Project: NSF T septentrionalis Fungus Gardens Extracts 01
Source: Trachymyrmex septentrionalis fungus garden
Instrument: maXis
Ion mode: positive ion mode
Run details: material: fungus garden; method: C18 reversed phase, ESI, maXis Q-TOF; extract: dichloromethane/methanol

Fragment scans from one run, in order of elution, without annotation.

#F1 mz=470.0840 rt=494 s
468.4419:33 468.1425:29 369.3609:31 368.3563:56 311.2961:66 305.0960:72 304.0968:124 303.0970:999 283.2608:25 281.1814:32 271.1228:49 254.0998:29 245.8945:23 237.1099:24 229.0992:57 228.0838:154 223.0182:37 222.0188:102 221.0202:460 206.0099:66 203.9947:44 195.0213:21 194.0098:68 190.0536:57 188.0431:103 187.0512:25 173.0300:37

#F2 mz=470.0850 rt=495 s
468.4492:63 412.3729:37 382.3084:49 369.3573:44 369.0561:33 368.3539:112 364.0851:34 312.2990:31 311.2969:99 305.0951:74 304.6722:36 304.1010:117 303.0980:999 286.2313:36 286.0754:102 283.2609:45 271.1222:92 270.1221:71 269.1074:115 266.0563:32 255.0149:34 235.9616:34 229.0902:45 228.0873:133 223.0123:59 222.0258:110 221.0228:513 220.0131:44 206.0089:123 203.0705:34 200.1520:31 190.0561:73 189.0454:41 188.0388:223 174.0372:29 173.0340:82

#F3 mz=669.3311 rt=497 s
669.3370:518 653.2891:50 650.4531:46 619.8866:46 615.2773:55 614.2711:165 613.2686:991 560.3098:45 558.2061:121 557.2100:526 477.1897:55 475.4282:52 447.2349:45 384.1886:67 378.1966:48 370.1967:109 369.1821:999 353.1807:53 325.3170:45 317.1975:45 314.1172:65 313.1176:479 311.2973:73 306.1700:53 295.1031:67 284.1131:63 283.1063:61 277.0740:45 263.0991:48 245.0970:97 242.0683:79 239.0429:96 227.0473:92 189.0309:97 183.0263:54 181.0235:257

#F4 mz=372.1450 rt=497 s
372.1456:617 370.3082:55 337.2135:68 330.1734:28 324.3578:80 320.9028:35 318.0795:91 317.0873:302 316.0811:999 315.1913:54 314.0193:29 285.0117:50 261.0258:72 260.0199:504 230.1924:49 217.1904:46 207.2180:60 206.0959:34 191.1445:183 175.1968:76 166.9843:55

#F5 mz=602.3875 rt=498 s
586.3638:493 585.3627:875 531.2126:107 527.0704:158 525.0659:105 515.2829:107 512.0988:186 503.1709:139 490.1468:135 435.2353:177 431.2650:150 424.0149:103 419.0218:143 417.2174:166 414.2141:145 413.2158:999 405.1168:167 404.1230:173 366.0886:101 364.0754:245 358.1944:225 357.1839:158 322.1022:103 290.9282:162 276.1270:152 263.1415:152 260.9995:101 246.0005:133 240.1478:301 239.1408:721 229.1405:297 229.0080:156 221.1904:175 214.0931:124 213.1435:129 211.1342:139

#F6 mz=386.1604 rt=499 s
386.1617:813 384.3658:74 384.3218:76 383.3108:43 343.2800:22 324.9068:40 323.1412:81 301.2279:34 292.9797:54 290.0346:71 267.2141:72 266.8229:54 263.0210:24 261.0391:59 260.0554:61 260.0199:999 206.0640:45 194.1267:36 167.9950:88

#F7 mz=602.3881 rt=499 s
600.4024:63 599.3290:87 587.3985:100 585.4020:118 585.3591:100 582.1929:60 551.5042:77 544.1735:94 543.3721:55 525.3571:78 524.1625:94 499.3240:66 498.1373:54 481.2585:55 437.2469:123 435.2249:198 413.2181:441 390.2192:73 370.0082:69 364.0835:182 354.2322:55 339.2134:69 339.1770:55 331.1713:55 330.0935:68 320.2029:69 294.9567:112 247.1528:55 240.1465:115 239.1416:999 223.1061:58 211.1154:83 203.1814:90 197.0982:124 186.0425:74 167.9919:71

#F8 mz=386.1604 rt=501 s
386.1591:999 384.3235:154 383.3230:77 348.0807:45 301.2311:111 261.0257:215 260.0198:685 226.1689:75 220.1069:64 194.0752:92 187.1512:108 168.0013:50 166.9896:44

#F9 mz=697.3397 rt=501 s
695.1909:34 677.3091:49 664.5903:26 661.3252:27 660.2945:83 659.5681:25 659.2854:439 640.0477:47 638.4438:32 638.3040:148 637.3070:477 583.2427:83 582.2458:297 581.2432:999 581.0508:28 552.3954:26 526.1747:75 525.1758:210 443.3113:27 424.3018:30 393.0921:79 383.3218:30 380.3150:28 380.2363:37 353.1785:25 337.0292:31 312.2965:26 312.2310:32 311.2892:30 296.0510:30 284.2664:38 283.2650:79 283.1490:28 261.0237:37 244.1395:42 199.0576:34

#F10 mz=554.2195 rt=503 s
554.2185:379 540.3948:40 520.2063:56 472.2267:53 452.1433:80 451.1610:89 450.1506:124 445.1682:41 439.0006:41 423.1986:55 405.1137:106 404.1118:155 388.2246:71 387.2308:92 369.2218:96 366.0822:55 365.0859:85 364.0843:166 331.1669:151 312.2971:46 311.2992:45 283.1720:79 268.2964:42 257.1445:46 255.1636:48 253.1258:49 237.1354:52 230.0667:55 227.1099:69 225.1257:69 203.1453:42 192.1471:208 191.1425:999 177.0910:143 175.1129:56 167.9930:53

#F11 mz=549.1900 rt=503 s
546.5005:105 529.5569:80 520.2073:87 494.1321:81 464.4822:95 464.1641:154 434.3700:85 429.2140:237 397.0467:293 396.0561:325 395.0582:999 394.6921:87 380.0334:94 379.0413:93 378.0544:123 377.0468:402 350.8095:93 349.0848:96 345.1408:105 333.2349:85 331.2142:96 328.8156:122 323.9355:136 301.0305:99 280.9374:141 246.9895:89 238.1085:111 230.0677:76 228.0697:540 224.0234:259 206.0169:121 192.9937:95 185.0450:111 184.0456:428 169.9916:105 167.9961:147

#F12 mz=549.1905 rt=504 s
547.4873:62 547.3304:65 520.1996:52 480.2829:60 447.2675:62 445.2948:62 424.2509:72 397.0612:84 396.0679:175 395.0562:999 393.2088:63 391.1965:65 386.9668:60 381.2345:52 379.0376:84 378.0460:163 377.0414:565 324.1754:72 310.0625:57 299.1092:72 293.1273:77 279.9311:50 263.1329:57 258.8345:53 245.0019:68 243.1352:50 232.9828:53 229.0730:70 228.0707:770 225.0183:77 224.0392:94 188.0451:100 185.0449:49 184.0433:206 169.0988:72 167.9987:64

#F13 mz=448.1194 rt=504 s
430.2775:21 281.9306:100 280.9359:104 279.9316:999 261.9220:56 201.9620:47 200.9719:47 199.9655:369 165.9802:25

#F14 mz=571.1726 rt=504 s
571.1731:999 569.3497:83 563.2263:107 533.3669:63 522.5219:72 436.1626:69 411.1066:82 405.1883:146 404.1867:665 400.0349:199 399.0244:718 383.6989:112 378.1510:128 377.0443:256 372.3038:68 370.1648:93 369.3534:68 369.1631:104 368.3471:66 365.2547:107 357.3077:67 353.1352:60 343.0547:62 336.2057:84 309.1734:65 303.1931:108 303.0608:122 298.0397:74 295.2074:80 280.1527:175 261.1269:108 239.1440:84 239.0620:77 234.1494:199 232.0386:97 196.9831:104

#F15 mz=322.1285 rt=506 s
322.1269:999 260.1497:51 233.1245:87 181.9914:117 180.0021:101 168.9922:92 167.9958:362

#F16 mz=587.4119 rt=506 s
587.4139:999 585.2614:34 570.5387:39 569.5311:209 543.3503:27 530.3518:132 511.2050:38 478.2412:34 443.2582:33 443.2015:27 424.3072:33 424.0227:27 423.2629:37 422.3352:31 421.2571:87 420.1241:33 418.2130:29 417.2891:41 409.2163:36 401.1620:32 379.1962:65 358.2959:40 351.0189:42 349.1419:39 332.1772:36 331.2100:43 310.1310:46 302.0872:63 283.2626:42 282.1416:40 280.1544:105 277.0672:32 241.1863:48 234.1451:76 195.0641:37 176.0667:60

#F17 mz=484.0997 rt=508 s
464.2345:41 463.3423:37 347.1311:40 319.1094:111 318.1193:182 317.1140:999 300.0813:41 299.1486:35 286.1396:86 285.1395:57 284.1424:124 283.1311:82 269.1546:50 241.0461:62 237.0312:95 235.0339:559 234.0211:100 233.0313:39 228.1015:46 227.0668:40 220.0242:406 218.0088:64 210.9924:40 209.1185:55 208.0759:56 208.0237:332 203.0634:155 202.0564:533 201.0494:43 200.0403:35 195.0085:40 194.0084:35 187.0467:311 186.0382:50 179.9931:35 175.0387:50

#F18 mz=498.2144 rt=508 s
442.8259:218 437.1225:175 403.7779:157 389.8125:260 384.2333:155 369.8037:207 367.0881:141 366.1261:144 354.7930:157 344.2060:229 343.2072:465 341.1948:139 335.2225:260 321.1256:159 313.2286:198 299.1916:135 297.1857:222 295.2130:290 285.2641:150 283.2681:402 267.2053:141 265.1795:141 263.1742:247 261.8878:290 244.2106:150 243.2113:218 236.1390:157 232.0271:254 213.1050:204 211.1130:164 201.1637:283 201.0934:144 200.9630:238 199.9658:999 191.1758:146 175.1441:204

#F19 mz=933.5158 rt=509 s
933.5140:999 931.5140:36 884.9979:33 877.6154:24 861.0143:36 822.3096:24 777.4950:24 767.2429:28 699.1541:20 688.3853:22 629.3809:23 622.2891:19 605.5321:22 572.1739:19 559.5222:23 550.4913:24 548.2457:22 546.3608:18 546.1460:24 537.4977:35 528.4465:18 520.1983:29 516.4164:26 499.2216:19 483.2879:24 466.0550:30 458.2811:38 434.6961:23 399.2288:32 365.2947:29 356.9445:23 349.0034:26 339.2892:22 319.1958:20 283.2852:33 219.1725:29

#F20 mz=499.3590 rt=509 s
499.3631:999 497.2558:57 470.2088:40 468.4209:38 442.2145:38 405.8194:43 392.1974:47 392.1539:40 361.1705:50 352.1049:50 343.1974:43 336.2214:78 336.0521:63 335.2210:46 333.1068:43 328.1444:63 327.1565:43 303.1546:42 291.1730:67 287.7890:44 285.2697:48 276.1264:39 258.1198:40 247.2072:49 243.1252:75 239.1703:41 237.0532:41 234.1082:40 231.1821:45 228.9734:58 227.0959:74 209.1392:47 199.9656:42 194.0975:56 185.0245:56 184.0135:60

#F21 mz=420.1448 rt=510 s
420.1471:409 365.0829:77 364.0858:797 355.2927:120 340.3169:85 327.1261:104 320.1139:92 316.0854:341 294.0659:73 286.0356:94 262.1802:75 262.0121:101 261.3150:48 260.0184:586 254.1564:74 253.1588:999 241.1047:117 237.1233:135 237.1030:83 228.2278:114 220.1763:70 219.1726:57 217.2023:166 212.1140:141 212.0427:112 197.0976:148 191.1421:74 185.1324:51 174.1562:53 169.0984:87 167.9989:83

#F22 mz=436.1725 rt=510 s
436.1706:999 433.3716:38 416.2694:46 415.2583:38 360.1180:53 359.1246:165 358.1269:835 345.1901:30 333.1120:204 332.1573:41 332.1097:699 312.2982:33 312.1430:98 311.2944:40 302.1652:65 302.0309:46 301.2893:37 301.1680:185 254.0634:179 249.2039:46 228.0418:80 224.1177:68 223.1079:211 222.0355:48 207.1562:47 207.1126:33 202.1022:37 201.1640:40 198.9591:34 193.2028:29 193.0984:36 191.1041:60 183.0972:50 181.0986:44 179.0866:52 178.0778:37

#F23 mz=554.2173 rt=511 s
554.2214:108 499.1614:44 498.1533:60 387.2226:39 373.0828:20 357.0672:55 356.1107:51 356.0716:71 355.0706:220 341.0236:21 316.0816:31 303.0285:29 301.0554:26 300.0646:57 299.0621:147 287.0070:62 285.0105:130 283.0302:28 281.0546:62 267.0013:57 260.0209:23 241.1512:45 240.1477:236 239.1434:999 227.0408:27 227.0199:32 226.0941:29 226.0595:22 225.0426:118 224.0653:27 223.0627:69

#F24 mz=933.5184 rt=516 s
933.5216:999 931.5630:28 861.3182:20 840.4487:29 816.4563:19 757.3325:22 725.3058:19 696.3932:24 647.2058:24 629.2899:33 605.4869:21 603.5662:29 603.5214:19 602.1539:21 576.5061:21 568.3388:30 547.3854:21 517.3275:22 506.2104:50 504.2812:20 493.1788:20 467.2818:26 458.2774:19 453.9964:23 423.2675:26 406.2525:21 405.3573:28 400.2194:21 394.2370:19 339.1947:19 326.3081:21 325.1969:23 324.9997:30 233.0001:28 229.1483:22 214.0958:19

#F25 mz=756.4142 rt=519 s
754.6279:86 754.4515:112 654.3564:96 653.3524:317 652.3500:999 608.4672:87 603.5300:297 573.3135:81 571.2789:87 570.2898:190 566.5217:90 565.5236:90 548.2919:523 527.2579:99 506.7380:110 490.2079:95 489.2563:86 466.2099:684 449.2602:99 449.1894:108 435.2243:129 434.6964:170 434.2049:134 426.2635:97 423.2072:240 396.3872:88 362.1465:125 350.1867:127 339.3066:87 330.1498:97 329.1916:276 324.2079:92 252.0959:99 251.1405:114 225.1281:203 225.0974:106

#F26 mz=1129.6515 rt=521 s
1129.6570:997 1075.5753:999 1029.5626:319 936.5500:559 935.5324:446 901.5101:182 857.4689:187 828.4608:170 785.1722:170 731.5176:220 711.0585:187 685.4224:280 674.3864:205 673.3767:315 667.4006:257 630.3434:367 629.3635:755 611.3707:224 573.2910:238 564.5018:228 563.4979:325 549.4761:176 529.2731:334 487.2500:195 484.2975:441 483.2832:199 458.2708:178 457.2961:483 449.2174:193 445.2405:315 439.2690:168 402.2204:288 401.2128:783 383.1902:207 329.2320:371 211.1294:549

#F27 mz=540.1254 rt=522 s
538.5332:57 537.3635:57 491.2857:66 455.1824:76 439.2962:92 379.3319:81 375.1382:203 374.1405:482 373.1395:999 358.1711:92 358.0919:82 339.1236:89 334.1341:59 320.1642:87 309.3168:92 293.0730:104 292.0654:60 291.0609:646 282.2813:278 278.1297:66 273.0529:95 250.0556:78 247.1142:54 245.1180:308 245.0235:66 243.0948:107 239.1187:62 238.1286:309 231.0966:102 225.0804:95 219.0996:62 206.1552:169 205.1011:84 201.1328:97 187.0026:59 168.9963:120

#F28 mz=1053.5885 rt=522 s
938.5402:101 937.5357:325 936.5394:400 935.5324:999 889.5765:101 876.3641:96 805.9988:95 791.4296:101 771.9526:89 663.3644:87 580.3176:103 569.3466:86 563.2637:87 557.3727:86 507.3304:90 504.2802:87 480.2275:94 479.2108:123 463.1431:94 458.2807:127 457.2787:391 453.2419:177 439.2714:127 432.9402:88 427.1856:96 425.2877:95 371.3237:100 339.1768:138 335.1414:115 329.2261:116 293.1842:115 230.1726:94 229.1446:514 221.0912:126 211.1315:380 199.1331:97

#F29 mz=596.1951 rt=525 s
596.1954:999 543.1344:14 542.1208:28 541.1403:69 540.1322:251 484.0677:15 448.0927:63 447.0932:80 446.0907:496 415.1889:23 408.0539:17 407.0595:12 406.0574:32 390.0258:20 384.2235:44 383.2184:96 373.1450:16 341.1237:15 339.2262:18 338.2274:29 337.2178:41 323.2003:27 317.0901:14 313.1281:15 309.2169:12 281.1529:37 257.0614:20 247.0766:12 239.1036:14 225.9985:22 193.1469:12 192.1463:80 191.1437:510 182.0079:19 177.0904:18 175.1136:30

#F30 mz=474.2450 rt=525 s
474.2444:738 471.3279:39 471.2538:41 420.2702:29 420.1853:128 419.1926:94 418.1849:999 417.1467:36 378.1999:36 377.1909:42 364.1746:28 353.2690:33 337.1331:29 324.1393:114 309.2192:51 307.1100:34 298.7567:26 285.1864:40 284.1107:67 282.1820:28 281.2243:37 268.0803:58 251.1416:37 230.1853:25 228.0450:26 226.1327:44 225.1512:79 223.1318:75 210.1559:34 210.1076:59 192.2264:44 192.1450:151 191.1412:499 189.1407:51 189.0936:57 173.1335:146

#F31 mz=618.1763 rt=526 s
618.1812:342 601.4778:58 557.4177:69 554.8571:65 535.4167:66 533.3156:54 489.2305:63 469.3387:64 452.1989:126 452.1473:114 451.1385:71 450.1365:236 449.1438:564 448.1410:999 445.2644:88 439.1640:51 437.3263:62 414.3725:64 401.2768:83 349.0888:79 344.2003:84 336.3210:54 331.0988:70 330.0931:91 316.1971:60 315.0662:99 314.0688:74 295.1995:86 284.2929:108 281.1587:71 240.1477:87 237.0734:54 224.1418:65 192.1495:93 181.0993:55 175.1462:66

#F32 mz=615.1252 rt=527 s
613.4134:28 494.1797:22 477.2807:45 450.1535:78 449.1390:246 448.1402:999 447.2732:28 445.2598:22 424.3054:25 413.2774:23 395.1897:29 394.0738:22 392.0894:32 385.2288:24 380.7849:23 354.1108:28 344.0506:28 343.2156:38 343.1036:23 339.0634:22 332.0938:25 330.0973:96 315.0663:78 314.0605:43 295.2060:37 281.1846:23 281.1467:52 267.1448:31 254.1671:32 253.1619:41 239.1398:23 238.1371:34 232.0918:50 218.0720:30 193.0990:22 191.1459:119

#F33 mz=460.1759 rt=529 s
457.3719:21 457.2977:46 441.3016:26 432.1125:35 404.1195:71 403.1063:29 399.3119:33 399.2340:42 399.2006:46 384.2246:40 359.2316:37 358.1074:25 357.1242:136 356.1118:153 334.2820:30 300.0492:92 293.1915:439 284.1824:41 279.1859:28 261.1834:37 243.2241:25 239.1328:86 238.1291:176 237.1282:999 222.1041:232 218.0723:45 215.1422:95 210.1418:86 210.0983:36 209.1337:184 209.1012:29 207.0797:144 195.1375:36 195.0738:39 194.1047:40

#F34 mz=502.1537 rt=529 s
502.1538:999 447.1055:117 446.0875:931 414.0749:109 377.1924:98 334.3236:110 321.1437:96 304.1484:248 303.1440:975 301.2195:104 289.1845:282 281.0997:147 280.1121:103 279.1773:118 279.1010:647 277.1444:122 276.1470:155 275.1475:390 248.0816:110 247.0773:525 243.1745:106 235.1143:239 233.1012:173 230.1586:207 229.1631:211 225.9982:112 221.1004:129 219.0874:535 201.1284:120 199.9644:116 191.0871:142 190.0781:114 189.9735:115 188.1205:240 187.1109:407 179.0518:155

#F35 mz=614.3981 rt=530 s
612.3615:33 519.3262:52 511.3215:29 477.2724:31 464.2699:44 449.2766:53 449.2074:26 449.1435:80 448.1357:93 447.2670:33 400.2744:66 399.2689:266 392.0695:32 387.2753:30 385.2139:89 363.2621:26 363.1182:44 344.2112:28 343.2082:107 300.1234:40 296.1991:32 295.2098:114 290.1335:29 285.2693:27 265.1544:74 241.1525:38 240.1471:207 239.2372:26 239.1426:999 238.1450:35 233.1515:26 232.0842:34 211.1091:27 197.1345:35 193.1892:30 191.1420:165

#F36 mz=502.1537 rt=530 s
502.1550:999 500.5035:101 499.3519:148 472.1403:91 449.0885:99 446.0903:572 433.2559:82 414.0536:97 317.1906:116 314.0742:94 311.2960:148 305.1320:176 303.1407:565 290.1805:143 279.1039:436 277.1633:99 276.1584:165 275.1461:644 266.0781:85 261.1349:190 255.2074:115 247.0792:919 244.1574:82 235.1144:105 233.0913:203 219.0852:709 214.8923:162 204.0885:104 202.1376:87 201.1266:83 194.0894:134 194.0614:90 191.0496:165 187.1133:413 176.0600:110 170.0632:103

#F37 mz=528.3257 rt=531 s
526.4288:83 508.4277:95 496.3134:145 435.2535:83 434.2477:103 433.2494:125 405.2159:191 363.0737:418 362.1312:80 362.0685:999 361.2873:99 356.2068:105 347.0372:218 302.1785:93 301.1670:173 296.1227:88 287.1473:114 281.0611:114 280.1259:83 260.0180:80 258.0041:172 252.1421:123 251.1517:119 250.0393:117 232.1004:105 229.1077:152 225.1257:188 219.1049:81 209.1328:586 207.1117:84 195.0797:250 194.1089:124 180.0901:81 179.0818:90 178.9612:115 173.0946:99

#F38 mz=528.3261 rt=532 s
517.3140:32 493.1193:36 446.1969:32 405.2277:57 365.0659:97 364.0634:37 363.0744:166 362.0678:730 359.1728:42 356.2019:66 355.2022:180 346.7958:47 346.0406:40 329.1949:97 328.1794:54 302.1658:36 277.1588:49 260.0164:58 258.0038:103 251.1409:255 240.0972:42 237.1301:67 227.1302:39 224.0459:38 221.0266:47 213.0481:38 211.1351:42 211.1070:46 210.1395:219 209.2350:33 209.1324:999 195.0823:50 193.1517:44 188.0300:33 181.0582:86 179.0911:38

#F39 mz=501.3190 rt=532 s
501.3168:999 486.3410:32 485.3421:69 459.1328:22 446.0923:49 443.2920:28 391.2126:21 335.2004:32 313.0696:25 305.2632:19 303.1393:32 289.1794:123 283.1954:46 279.1001:42 275.1559:52 265.1021:44 261.1316:18 247.0782:63 231.1748:26 231.1383:36 222.1440:52 222.1009:47 221.0306:50 219.0813:39 214.1612:30 213.0117:13 192.1521:24 191.1694:27 191.1485:45 178.0370:17 175.0268:46

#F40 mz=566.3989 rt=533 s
563.3395:48 483.3311:47 445.1428:51 432.1910:49 430.2850:59 417.1421:51 416.2695:61 415.2587:71 412.2645:48 401.2622:51 400.2781:90 399.4161:90 399.2690:691 375.2332:67 370.0495:63 368.1880:55 362.3423:47 360.2060:122 352.2700:157 351.2712:285 345.2014:85 345.1851:75 337.2136:171 321.1098:64 296.2128:105 286.9943:55 265.1515:58 245.1010:50 240.1428:50 239.1457:573 237.1069:69 227.0474:47 211.1107:52 192.1446:197 191.1436:999 190.1702:54
